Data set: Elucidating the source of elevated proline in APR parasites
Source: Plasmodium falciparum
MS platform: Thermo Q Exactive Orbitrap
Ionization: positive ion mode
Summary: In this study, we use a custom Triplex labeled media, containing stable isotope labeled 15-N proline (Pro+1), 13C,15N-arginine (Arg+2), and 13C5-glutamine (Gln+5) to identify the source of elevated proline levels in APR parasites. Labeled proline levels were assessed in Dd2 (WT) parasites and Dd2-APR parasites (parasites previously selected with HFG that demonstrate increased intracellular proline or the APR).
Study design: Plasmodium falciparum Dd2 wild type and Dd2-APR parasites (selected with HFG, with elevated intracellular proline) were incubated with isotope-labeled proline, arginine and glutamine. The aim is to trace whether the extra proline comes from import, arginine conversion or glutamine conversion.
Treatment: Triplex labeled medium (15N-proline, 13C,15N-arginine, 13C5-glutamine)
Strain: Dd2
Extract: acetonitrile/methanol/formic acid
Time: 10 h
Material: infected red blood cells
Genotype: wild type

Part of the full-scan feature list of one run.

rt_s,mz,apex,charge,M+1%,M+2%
137,300.290,2.3e5,1,17,-
137,215.165,1.7e5,-,-,-
137,180.175,1.5e5,-,-,-
137,377.171,1.5e5,1,29,-
137,151.112,1.2e5,-,-,-
137,452.395,1.2e5,-,-,-
137,207.159,3.4e5,1,16,109
138,200.165,2.1e5,-,-,-
138,212.165,4.5e5,1,15,16
138,224.092,1.6e5,-,-,-
138,279.094,4.1e5,1,19,-
139,203.092,4.2e5,1,11,-
140,77.038,2.0e5,-,-,-
140,80.948,1.5e5,-,-,-
141,198.149,1.8e5,-,-,-
142,102.091,1.5e5,-,-,-
143,188.093,1.1e5,-,-,-
144,155.107,1.9e5,-,-,-
145,172.133,2.3e5,-,-,-
145,100.102,1.2e5,-,-,-
146,110.020,4.9e5,-,-,-
146,182.986,4.1e5,-,-,-
146,172.957,3.8e5,-,-,-
146,146.981,1.6e5,-,-,-
147,651.145,4.8e5,-,-,-
147,111.020,2.8e5,-,-,-
147,77.038,2.1e5,-,-,-
147,112.018,1.5e5,-,-,-
148,653.142,1.3e5,-,-,-
148,200.092,1.1e5,-,-,-
148,198.177,1.1e5,-,-,-
149,361.140,5.1e5,-,-,-
149,615.186,1.2e5,-,-,-
150,618.183,3.3e5,-,-,-
150,632.172,3.4e5,-,-,-
150,362.143,1.1e5,-,-,-
150,654.151,1.3e5,1,39,-
151,652.155,3.5e5,-,-,-
151,667.141,2.9e5,1,63,35
151,614.182,2.3e5,-,-,-
151,666.133,1.8e5,-,-,-
151,669.181,5.9e5,1,43,37
151,258.098,1.2e5,-,-,-
152,633.176,1.4e5,1,28,-
152,216.196,3.5e5,-,-,-
152,650.138,2.4e5,-,-,-
152,631.164,1.1e5,-,-,-
152,170.118,2.3e5,-,-,-
153,728.171,2.5e5,-,-,-
153,251.186,1.4e5,-,-,-
153,142.123,1.2e5,-,-,-
155,570.172,1.5e5,1,39,-
155,165.076,1.2e5,-,-,-
156,176.106,1.3e5,-,-,-
157,77.038,2.1e5,-,-,-
157,135.081,2.6e5,1,13,-
157,391.150,1.1e5,-,-,-
157,125.084,1.1e5,-,-,-
158,446.054,2.0e5,-,-,-
158,444.057,1.7e5,-,-,-
158,448.051,1.3e5,-,-,-
159,193.144,1.5e5,-,-,-
161,630.193,3.2e5,-,-,-
162,77.038,2.0e5,-,-,-
162,631.197,1.3e5,-,-,-
163,100.102,1.2e5,-,-,-
163,125.084,1.1e5,-,-,-
164,176.106,1.8e5,-,-,-
164,177.044,1.2e5,-,-,-
165,647.697,1.6e5,-,-,-
166,127.050,3.2e5,-,-,-
167,647.196,2.1e5,1,36,-
167,77.038,2.0e5,-,-,-
168,113.035,2.7e5,-,-,-
168,120.045,1.8e5,-,-,-
168,123.081,1.4e5,-,-,-
168,179.041,1.2e5,-,-,-
169,192.052,2.6e5,-,-,-
169,220.118,3.7e5,1,9,-
169,74.352,2.7e5,-,-,-
169,267.098,1.2e5,-,-,-
170,72.460,1.8e5,-,-,-
170,690.133,1.2e5,1,40,-
171,72.571,1.2e5,-,-,-
171,72.682,1.1e5,-,-,-
171,676.133,2.9e5,1,42,-
171,688.178,1.3e5,1,37,-
171,74.685,1.1e5,-,-,-
172,616.780,1.5e5,-,-,-
172,616.136,3.9e5,1,38,-
172,72.682,1.4e5,-,-,-
172,616.019,3.6e5,-,-,-
173,77.038,2.4e5,-,-,-
173,616.230,7.0e5,-,-,-
173,616.003,3.3e5,-,-,-
173,70.240,2.1e5,-,-,-
173,669.240,2.0e5,-,-,-
173,72.682,1.7e5,-,-,-
173,635.182,1.2e5,-,-,-
174,74.463,4.5e5,-,-,-
174,616.219,4.2e5,-,-,-
174,602.158,1.2e5,-,-,-
175,617.020,1.5e5,-,-,-
175,72.460,5.4e5,-,-,-
175,72.571,2.0e5,-,-,-
175,558.161,1.8e5,-,-,-
175,72.459,1.5e5,-,-,-
175,100.050,1.2e5,-,-,-
175,616.136,5.3e5,-,-,-
175,617.127,2.8e5,-,-,-
175,154.293,2.5e5,-,-,-
175,74.685,1.4e5,-,-,-
175,616.568,4.8e5,1,40,-
175,72.682,1.6e5,-,-,-
176,74.463,4.6e5,-,-,-
176,176.106,2.3e5,-,-,-
176,601.151,1.7e5,-,-,-
176,697.212,2.5e5,-,-,-
176,617.138,1.5e5,-,-,-
176,608.827,1.7e5,-,-,-
177,70.240,2.0e5,-,-,-
177,100.102,1.1e5,-,-,-
177,609.799,1.2e5,-,-,-
178,154.042,6.3e5,-,-,-
178,72.460,5.7e5,-,-,-
178,617.233,3.0e5,-,-,-
178,154.293,2.6e5,-,-,-
178,72.682,1.9e5,-,-,-
178,72.348,1.4e5,-,-,-
178,705.137,1.1e5,-,-,-
178,687.144,2.5e5,-,-,-
178,659.210,2.0e5,-,-,-
178,77.038,2.0e5,-,-,-
178,72.571,2.0e5,-,-,-
179,617.339,2.1e5,-,-,-
179,70.240,1.8e5,-,-,-
179,655.210,1.9e5,-,-,-
179,615.774,5.1e5,3,56,-
179,74.463,5.0e5,-,-,-
179,663.152,1.7e5,-,-,-
179,158.030,1.1e5,-,-,-
179,100.050,1.1e5,-,-,-
179,589.152,1.2e5,-,-,-
179,110.020,1.1e5,-,-,-
180,498.140,1.6e5,-,-,-
180,617.352,1.2e5,-,-,-
180,616.566,5.4e5,-,-,-
180,70.240,2.3e5,-,-,-
180,74.237,1.3e5,-,-,-
180,77.038,1.8e5,-,-,-
180,656.157,3.9e5,-,-,-
180,714.152,1.3e5,-,-,-
180,72.459,1.3e5,-,-,-
181,693.162,1.8e5,-,-,-
181,649.174,7.0e5,-,-,-
181,557.159,3.4e5,-,-,-
181,657.132,2.7e5,-,-,-
181,616.095,1.8e5,-,-,-
181,730.133,1.7e5,-,-,-
181,649.150,1.7e5,-,-,-
181,220.118,1.4e5,-,-,-
181,125.084,1.3e5,-,-,-
181,616.017,4.1e5,-,-,-
181,646.150,3.6e5,-,-,-
181,72.571,2.0e5,-,-,-
181,74.685,1.4e5,-,-,-
182,77.038,2.2e5,-,-,-
182,70.240,2.0e5,-,-,-
183,74.125,1.7e5,-,-,-
183,595.255,1.6e5,-,-,-
183,650.180,1.5e5,-,-,-
183,686.142,6.5e5,-,-,-
183,619.163,6.2e5,1,45,-
183,72.460,5.6e5,-,-,-
183,616.219,5.1e5,-,-,-
183,678.174,4.0e5,1,39,-
183,74.574,3.9e5,-,-,-
183,635.159,3.4e5,-,-,-
183,628.250,2.0e5,-,-,-
183,629.261,1.8e5,-,-,-
183,593.242,1.7e5,-,-,-
183,704.143,1.6e5,-,-,-
183,167.293,1.5e5,-,-,-
183,74.572,1.3e5,-,-,-
183,663.177,1.2e5,-,-,-
183,616.338,3.7e5,-,-,-
183,681.164,3.2e5,-,-,-
183,730.132,1.4e5,-,-,-
183,74.351,3.4e5,-,-,-
183,697.212,2.7e5,-,-,-
183,624.694,1.1e5,-,-,-
184,666.175,5.7e5,-,-,-
184,70.240,2.3e5,-,-,-
184,72.682,1.7e5,-,-,-
184,617.138,1.4e5,-,-,-
184,682.170,1.2e5,-,-,-
185,615.774,4.7e5,1,41,-
185,734.144,2.5e5,-,-,-
185,736.142,1.2e5,-,-,-
185,612.254,5.4e5,-,-,-
